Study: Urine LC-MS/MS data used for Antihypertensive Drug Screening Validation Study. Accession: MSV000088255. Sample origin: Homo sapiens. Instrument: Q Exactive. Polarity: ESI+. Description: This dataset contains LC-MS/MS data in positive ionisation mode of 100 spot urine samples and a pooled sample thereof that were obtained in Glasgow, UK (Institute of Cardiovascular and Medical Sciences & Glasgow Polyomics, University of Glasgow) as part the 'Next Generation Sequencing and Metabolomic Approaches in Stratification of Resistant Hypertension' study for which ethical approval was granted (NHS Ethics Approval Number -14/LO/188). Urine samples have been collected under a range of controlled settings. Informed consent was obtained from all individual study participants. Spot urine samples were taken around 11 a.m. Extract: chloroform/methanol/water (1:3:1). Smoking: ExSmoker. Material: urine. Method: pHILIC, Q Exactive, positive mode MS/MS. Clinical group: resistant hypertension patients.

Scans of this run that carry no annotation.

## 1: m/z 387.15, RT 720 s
mz 119.0189 intensity 13 / mz 157.0341 intensity 4 / mz 205.0683 intensity 100

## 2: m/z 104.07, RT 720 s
mz 57.0336 intensity 12 / mz 58.0656 intensity 100 / mz 62.9819 intensity 4 / mz 86.0596 intensity 13 / mz 104.0702 intensity 28

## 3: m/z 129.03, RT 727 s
mz 56.0498 intensity 11 / mz 83.0606 intensity 100

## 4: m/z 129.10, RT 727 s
mz 56.0497 intensity 11 / mz 83.0606 intensity 100

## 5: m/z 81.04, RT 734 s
mz 53.9977 intensity 37 / mz 54.0342 intensity 100 / mz 60.0456 intensity 4 / mz 78.9239 intensity 3

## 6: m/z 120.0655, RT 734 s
mz 56.0498 intensity 76 / mz 57.0340 intensity 3 / mz 58.0655 intensity 7 / mz 74.0602 intensity 100 / mz 102.0547 intensity 16 / mz 102.0919 intensity 15 / mz 103.1350 intensity 4 / mz 120.0652 intensity 4

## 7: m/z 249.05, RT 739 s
mz 58.9952 intensity 44 / mz 76.0394 intensity 4 / mz 86.9902 intensity 9 / mz 88.0393 intensity 4 / mz 100.0214 intensity 75 / mz 116.0167 intensity 23 / mz 128.9529 intensity 3 / mz 144.0111 intensity 8 / mz 146.0269 intensity 21 / mz 162.0219 intensity 9 / mz 191.0391 intensity 3 / mz 203.0499 intensity 100 / mz 249.0534 intensity 9

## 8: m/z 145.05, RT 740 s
mz 62.9293 intensity 100 / mz 86.0603 intensity 4 / mz 103.9552 intensity 5 / mz 121.9667 intensity 93

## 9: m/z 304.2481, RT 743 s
mz 53.0028 intensity 4 / mz 55.0544 intensity 10 / mz 69.0700 intensity 67 / mz 111.1164 intensity 100 / mz 199.1685 intensity 13

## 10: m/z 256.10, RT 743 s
mz 98.0582 intensity 4 / mz 108.0559 intensity 5 / mz 127.0614 intensity 4 / mz 152.0569 intensity 8 / mz 164.0575 intensity 13 / mz 165.0645 intensity 100 / mz 165.8560 intensity 4 / mz 166.0730 intensity 16 / mz 178.0721 intensity 5 / mz 179.0794 intensity 26 / mz 192.0877 intensity 8 / mz 193.1324 intensity 3 / mz 195.0740 intensity 7 / mz 196.0857 intensity 4 / mz 208.0840 intensity 51 / mz 220.0842 intensity 4 / mz 238.0917 intensity 61 / mz 256.1033 intensity 41

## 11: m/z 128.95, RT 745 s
mz 56.0498 intensity 11 / mz 83.0606 intensity 100

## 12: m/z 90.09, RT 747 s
mz 70.0650 intensity 11 / mz 72.0810 intensity 100 / mz 90.0912 intensity 53

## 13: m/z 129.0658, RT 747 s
mz 56.0498 intensity 12 / mz 83.0606 intensity 100 / mz 84.0809 intensity 3 / mz 129.0653 intensity 21

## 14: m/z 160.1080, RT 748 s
mz 55.0544 intensity 27 / mz 56.0500 intensity 10 / mz 59.0493 intensity 6 / mz 60.0560 intensity 11 / mz 72.0804 intensity 7 / mz 82.0652 intensity 8 / mz 83.0491 intensity 8 / mz 98.0600 intensity 6 / mz 100.0754 intensity 54 / mz 101.0599 intensity 48 / mz 118.0859 intensity 5 / mz 124.0761 intensity 2 / mz 142.0864 intensity 6 / mz 143.0812 intensity 2 / mz 160.1082 intensity 100

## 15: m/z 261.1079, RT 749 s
mz 56.0498 intensity 8 / mz 83.0600 intensity 91 / mz 129.0654 intensity 100 / mz 243.0964 intensity 3 / mz 261.1089 intensity 32

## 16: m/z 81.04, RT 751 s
mz 53.9976 intensity 34 / mz 54.0342 intensity 100 / mz 56.0489 intensity 4

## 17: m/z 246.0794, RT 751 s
mz 61.0109 intensity 20 / mz 72.0444 intensity 3 / mz 89.0419 intensity 4 / mz 98.0600 intensity 7 / mz 136.0754 intensity 4 / mz 202.0902 intensity 4 / mz 205.0682 intensity 100 / mz 246.0786 intensity 33

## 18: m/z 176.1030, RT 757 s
mz 60.0559 intensity 15 / mz 70.0650 intensity 22 / mz 71.0492 intensity 57 / mz 88.0392 intensity 2 / mz 88.0752 intensity 2 / mz 99.0436 intensity 4 / mz 117.0545 intensity 5 / mz 130.0979 intensity 56 / mz 134.0816 intensity 8 / mz 176.1029 intensity 100

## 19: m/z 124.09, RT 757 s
mz 68.9866 intensity 4 / mz 76.9243 intensity 4 / mz 83.0606 intensity 24 / mz 96.0442 intensity 6 / mz 124.0865 intensity 100

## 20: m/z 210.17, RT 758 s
mz 58.0159 intensity 3 / mz 59.0494 intensity 100 / mz 62.9818 intensity 10 / mz 86.8779 intensity 4 / mz 101.0048 intensity 6 / mz 117.0905 intensity 29 / mz 128.9528 intensity 67 / mz 142.9222 intensity 5 / mz 168.0761 intensity 5 / mz 193.1450 intensity 7

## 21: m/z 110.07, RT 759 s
mz 56.0497 intensity 27 / mz 82.0525 intensity 8 / mz 83.0600 intensity 99 / mz 93.0447 intensity 64 / mz 110.0718 intensity 100

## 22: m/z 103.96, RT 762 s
mz 57.0336 intensity 6 / mz 58.0656 intensity 100 / mz 62.9819 intensity 15 / mz 86.0603 intensity 7

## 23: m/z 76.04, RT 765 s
mz 58.0655 intensity 100 / mz 59.0731 intensity 42 / mz 76.0394 intensity 12

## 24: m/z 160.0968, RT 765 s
mz 55.0546 intensity 4 / mz 68.0496 intensity 4 / mz 69.0334 intensity 6 / mz 70.0654 intensity 15 / mz 79.0544 intensity 6 / mz 81.0336 intensity 4 / mz 83.0491 intensity 4 / mz 86.0603 intensity 3 / mz 98.0599 intensity 39 / mz 100.0754 intensity 14 / mz 101.0597 intensity 5 / mz 116.0710 intensity 6 / mz 124.9379 intensity 3 / mz 126.8646 intensity 3 / mz 142.0862 intensity 73 / mz 160.0964 intensity 100

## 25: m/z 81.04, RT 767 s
mz 52.0003 intensity 3 / mz 53.9977 intensity 35 / mz 54.0343 intensity 100 / mz 59.0502 intensity 4 / mz 64.0175 intensity 3 / mz 64.0671 intensity 4

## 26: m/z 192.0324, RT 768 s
mz 58.9951 intensity 63 / mz 86.9902 intensity 15 / mz 88.0391 intensity 21 / mz 100.0211 intensity 44 / mz 105.0008 intensity 12 / mz 146.0266 intensity 100 / mz 192.0322 intensity 10

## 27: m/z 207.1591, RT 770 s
mz 55.0546 intensity 21 / mz 57.0700 intensity 32 / mz 89.0595 intensity 100 / mz 101.0964 intensity 12 / mz 124.0867 intensity 8 / mz 133.0858 intensity 21 / mz 151.0959 intensity 9 / mz 165.1150 intensity 6 / mz 184.9477 intensity 5

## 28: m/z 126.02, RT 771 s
mz 74.0958 intensity 6 / mz 108.0112 intensity 44 / mz 111.1175 intensity 6 / mz 114.0668 intensity 8 / mz 118.0616 intensity 22 / mz 121.9667 intensity 19 / mz 123.9648 intensity 5 / mz 126.0217 intensity 100

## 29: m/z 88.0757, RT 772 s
mz 53.0389 intensity 3 / mz 60.0809 intensity 2 / mz 70.0650 intensity 58 / mz 71.0492 intensity 2 / mz 88.0753 intensity 100

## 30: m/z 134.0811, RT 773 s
mz 55.0184 intensity 45 / mz 56.0498 intensity 60 / mz 70.0650 intensity 39 / mz 71.0491 intensity 7 / mz 72.0804 intensity 20 / mz 98.0601 intensity 100 / mz 116.0710 intensity 20

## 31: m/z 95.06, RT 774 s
mz 53.9977 intensity 100 / mz 54.0342 intensity 52 / mz 68.0496 intensity 15 / mz 95.0599 intensity 63

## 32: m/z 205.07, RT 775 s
mz 57.9795 intensity 4 / mz 69.9094 intensity 5 / mz 87.0441 intensity 20 / mz 134.9546 intensity 6 / mz 146.0803 intensity 6 / mz 186.9122 intensity 20 / mz 205.0678 intensity 100

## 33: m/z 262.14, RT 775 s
mz 56.0497 intensity 5 / mz 74.0232 intensity 5 / mz 84.0810 intensity 100 / mz 104.0479 intensity 3 / mz 130.0853 intensity 14 / mz 147.1123 intensity 27 / mz 178.0563 intensity 4 / mz 199.1073 intensity 19 / mz 216.1341 intensity 5 / mz 244.1284 intensity 4 / mz 245.1118 intensity 6 / mz 262.1397 intensity 27

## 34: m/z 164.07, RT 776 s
mz 56.0497 intensity 3 / mz 82.0137 intensity 7 / mz 100.0242 intensity 100 / mz 118.0350 intensity 61 / mz 123.0405 intensity 15 / mz 141.0512 intensity 4 / mz 146.0804 intensity 10

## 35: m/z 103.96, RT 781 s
mz 52.0808 intensity 4 / mz 58.0656 intensity 100 / mz 62.9820 intensity 56 / mz 86.0604 intensity 8

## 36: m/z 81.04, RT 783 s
mz 53.9976 intensity 26 / mz 54.0343 intensity 100

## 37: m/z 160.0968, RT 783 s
mz 55.0546 intensity 2 / mz 56.0497 intensity 2 / mz 68.0496 intensity 3 / mz 70.0655 intensity 17 / mz 72.0811 intensity 27 / mz 79.0544 intensity 6 / mz 81.0336 intensity 4 / mz 83.0491 intensity 3 / mz 98.0601 intensity 47 / mz 100.0754 intensity 11 / mz 101.0597 intensity 4 / mz 116.0710 intensity 14 / mz 119.0645 intensity 5 / mz 125.0599 intensity 3 / mz 142.0864 intensity 67 / mz 157.1766 intensity 2 / mz 160.0963 intensity 100

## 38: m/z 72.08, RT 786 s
mz 55.0547 intensity 24 / mz 56.0497 intensity 1 / mz 57.0578 intensity 10 / mz 69.1680 intensity 1 / mz 72.0810 intensity 100

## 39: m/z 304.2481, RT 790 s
mz 53.0028 intensity 5 / mz 55.0543 intensity 13 / mz 69.0700 intensity 80 / mz 70.0654 intensity 4 / mz 83.0858 intensity 3 / mz 111.1164 intensity 100 / mz 199.1685 intensity 14

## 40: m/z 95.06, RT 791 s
mz 53.9977 intensity 100 / mz 54.0342 intensity 43 / mz 55.0012 intensity 3 / mz 68.0496 intensity 9 / mz 95.0600 intensity 74

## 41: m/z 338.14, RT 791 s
mz 60.0809 intensity 17 / mz 85.0285 intensity 10 / mz 103.0386 intensity 32 / mz 128.9528 intensity 29 / mz 162.1138 intensity 35 / mz 338.1431 intensity 100

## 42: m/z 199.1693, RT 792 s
mz 53.0026 intensity 8 / mz 55.0547 intensity 13 / mz 69.0700 intensity 100 / mz 83.0851 intensity 5 / mz 111.1164 intensity 62 / mz 156.0630 intensity 5 / mz 171.0880 intensity 5

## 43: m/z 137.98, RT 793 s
mz 79.0231 intensity 13 / mz 94.0649 intensity 73 / mz 95.0961 intensity 16 / mz 96.9571 intensity 100 / mz 110.0608 intensity 33 / mz 114.9688 intensity 17 / mz 120.8829 intensity 13

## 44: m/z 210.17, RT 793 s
mz 59.0494 intensity 99 / mz 62.9819 intensity 4 / mz 117.0918 intensity 19 / mz 128.9540 intensity 100 / mz 150.0671 intensity 5 / mz 168.0782 intensity 5

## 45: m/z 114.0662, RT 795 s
mz 72.0444 intensity 1 / mz 86.0603 intensity 2 / mz 86.0711 intensity 11 / mz 104.0821 intensity 1 / mz 114.0668 intensity 100

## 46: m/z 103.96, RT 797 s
mz 57.0336 intensity 5 / mz 58.0656 intensity 100 / mz 62.0605 intensity 6 / mz 62.9819 intensity 75

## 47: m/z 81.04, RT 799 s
mz 53.9978 intensity 35 / mz 54.0343 intensity 100

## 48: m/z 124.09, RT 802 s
mz 63.0483 intensity 4 / mz 83.0599 intensity 25 / mz 96.0443 intensity 5 / mz 124.0867 intensity 100

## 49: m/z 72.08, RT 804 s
mz 55.0547 intensity 23 / mz 57.0578 intensity 13 / mz 57.9578 intensity 1 / mz 72.0810 intensity 100

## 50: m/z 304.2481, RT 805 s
mz 53.0028 intensity 4 / mz 55.0547 intensity 11 / mz 69.0700 intensity 80 / mz 111.1163 intensity 100 / mz 199.1684 intensity 14

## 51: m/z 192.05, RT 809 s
mz 56.0497 intensity 5 / mz 82.0287 intensity 42 / mz 84.0444 intensity 100 / mz 85.0278 intensity 7 / mz 102.0547 intensity 18 / mz 110.0236 intensity 12 / mz 128.0259 intensity 4 / mz 128.0342 intensity 25 / mz 130.0502 intensity 23 / mz 132.9534 intensity 4 / mz 156.0297 intensity 6 / mz 174.1141 intensity 5 / mz 186.8565 intensity 5

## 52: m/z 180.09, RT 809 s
mz 56.9651 intensity 100 / mz 97.9910 intensity 9 / mz 105.0333 intensity 10 / mz 116.0021 intensity 16 / mz 134.0123 intensity 4

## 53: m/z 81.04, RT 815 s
mz 53.9976 intensity 27 / mz 54.0342 intensity 100

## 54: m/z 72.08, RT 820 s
mz 55.0547 intensity 20 / mz 56.0497 intensity 1 / mz 57.0578 intensity 13 / mz 62.0244 intensity 1 / mz 72.0810 intensity 100

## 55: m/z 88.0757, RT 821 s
mz 70.0650 intensity 63 / mz 71.0491 intensity 3 / mz 88.0753 intensity 100

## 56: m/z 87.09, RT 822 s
mz 53.0389 intensity 10 / mz 70.0650 intensity 100 / mz 74.0540 intensity 4 / mz 87.0919 intensity 17

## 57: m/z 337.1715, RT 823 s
mz 60.0558 intensity 9 / mz 70.0650 intensity 74 / mz 72.0804 intensity 6 / mz 84.0802 intensity 7 / mz 102.0518 intensity 6 / mz 112.0870 intensity 9 / mz 114.1027 intensity 6 / mz 116.0710 intensity 7 / mz 130.0966 intensity 7 / mz 175.1186 intensity 12 / mz 257.1604 intensity 13 / mz 312.7007 intensity 6 / mz 319.1609 intensity 8 / mz 337.1730 intensity 100

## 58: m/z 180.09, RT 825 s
mz 56.9652 intensity 100 / mz 97.0285 intensity 4 / mz 97.9910 intensity 11 / mz 105.0333 intensity 9 / mz 116.0023 intensity 17 / mz 134.0124 intensity 3 / mz 144.0650 intensity 5 / mz 162.0762 intensity 11

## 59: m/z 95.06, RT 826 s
mz 53.9977 intensity 100 / mz 54.0342 intensity 48 / mz 68.0496 intensity 11 / mz 95.0600 intensity 69

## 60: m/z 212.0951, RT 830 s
mz 53.0022 intensity 2 / mz 58.0652 intensity 14 / mz 59.0495 intensity 3 / mz 70.0649 intensity 1 / mz 72.0806 intensity 11 / mz 88.0753 intensity 4 / mz 90.0914 intensity 7 / mz 123.0109 intensity 12 / mz 141.0210 intensity 1 / mz 168.0683 intensity 5 / mz 212.0958 intensity 100

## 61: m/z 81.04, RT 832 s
mz 53.9976 intensity 28 / mz 54.0342 intensity 100

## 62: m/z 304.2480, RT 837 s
mz 53.0026 intensity 6 / mz 55.0547 intensity 13 / mz 69.0699 intensity 80 / mz 111.1173 intensity 100 / mz 199.1684 intensity 13

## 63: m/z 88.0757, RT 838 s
mz 53.0389 intensity 2 / mz 70.0649 intensity 63 / mz 71.0491 intensity 3 / mz 88.0761 intensity 100

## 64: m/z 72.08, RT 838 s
mz 55.0547 intensity 23 / mz 56.0497 intensity 2 / mz 57.0578 intensity 10 / mz 72.0810 intensity 100

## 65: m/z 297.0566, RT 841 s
mz 100.0239 intensity 47 / mz 117.0398 intensity 100 / mz 118.0348 intensity 47 / mz 119.0187 intensity 58 / mz 128.9541 intensity 42 / mz 135.0494 intensity 80 / mz 137.0304 intensity 30 / mz 140.0556 intensity 40 / mz 143.0196 intensity 25 / mz 145.0340 intensity 42 / mz 158.0662 intensity 40 / mz 161.0288 intensity 27 / mz 168.0514 intensity 39 / mz 184.0468 intensity 81 / mz 189.0238 intensity 50 / mz 210.0252 intensity 30 / mz 212.0402 intensity 35 / mz 230.0507 intensity 24

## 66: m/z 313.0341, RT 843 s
mz 56.9652 intensity 100 / mz 71.9517 intensity 21 / mz 84.9594 intensity 18 / mz 98.9839 intensity 27 / mz 115.0062 intensity 5 / mz 116.9861 intensity 7 / mz 134.9963 intensity 7 / mz 143.0018 intensity 27 / mz 161.0110 intensity 60 / mz 162.9924 intensity 7 / mz 177.0064 intensity 16 / mz 184.0279 intensity 5 / mz 186.9898 intensity 6 / mz 205.0016 intensity 17 / mz 223.0126 intensity 28 / mz 248.9900 intensity 10 / mz 260.1113 intensity 5 / mz 267.0013 intensity 10

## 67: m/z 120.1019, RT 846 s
mz 53.0026 intensity 4 / mz 56.0498 intensity 14 / mz 58.0655 intensity 20 / mz 67.0544 intensity 3 / mz 84.0809 intensity 57 / mz 102.0909 intensity 100 / mz 120.1012 intensity 43

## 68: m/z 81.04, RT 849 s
mz 53.9976 intensity 32 / mz 54.0343 intensity 100

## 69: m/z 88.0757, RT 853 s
mz 53.0388 intensity 2 / mz 70.0649 intensity 53 / mz 71.0491 intensity 3 / mz 88.0760 intensity 100

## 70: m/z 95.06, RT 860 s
mz 53.9978 intensity 100 / mz 54.0342 intensity 45 / mz 68.0496 intensity 8 / mz 86.9917 intensity 6 / mz 95.0601 intensity 47

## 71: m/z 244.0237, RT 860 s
mz 100.0242 intensity 100 / mz 118.0345 intensity 61 / mz 127.0587 intensity 6 / mz 179.9798 intensity 67 / mz 197.9917 intensity 87 / mz 202.9980 intensity 13

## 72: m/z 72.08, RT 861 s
mz 50.7710 intensity 2 / mz 53.2985 intensity 1 / mz 55.0547 intensity 38 / mz 56.0497 intensity 2 / mz 57.0578 intensity 19 / mz 64.5376 intensity 2 / mz 72.0810 intensity 100

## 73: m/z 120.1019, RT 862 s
mz 53.0023 intensity 5 / mz 56.0497 intensity 17 / mz 58.0656 intensity 30 / mz 59.0493 intensity 4 / mz 74.0601 intensity 4 / mz 84.0810 intensity 58 / mz 102.0910 intensity 100 / mz 120.1015 intensity 53

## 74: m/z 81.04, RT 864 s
mz 53.9976 intensity 21 / mz 54.0342 intensity 100
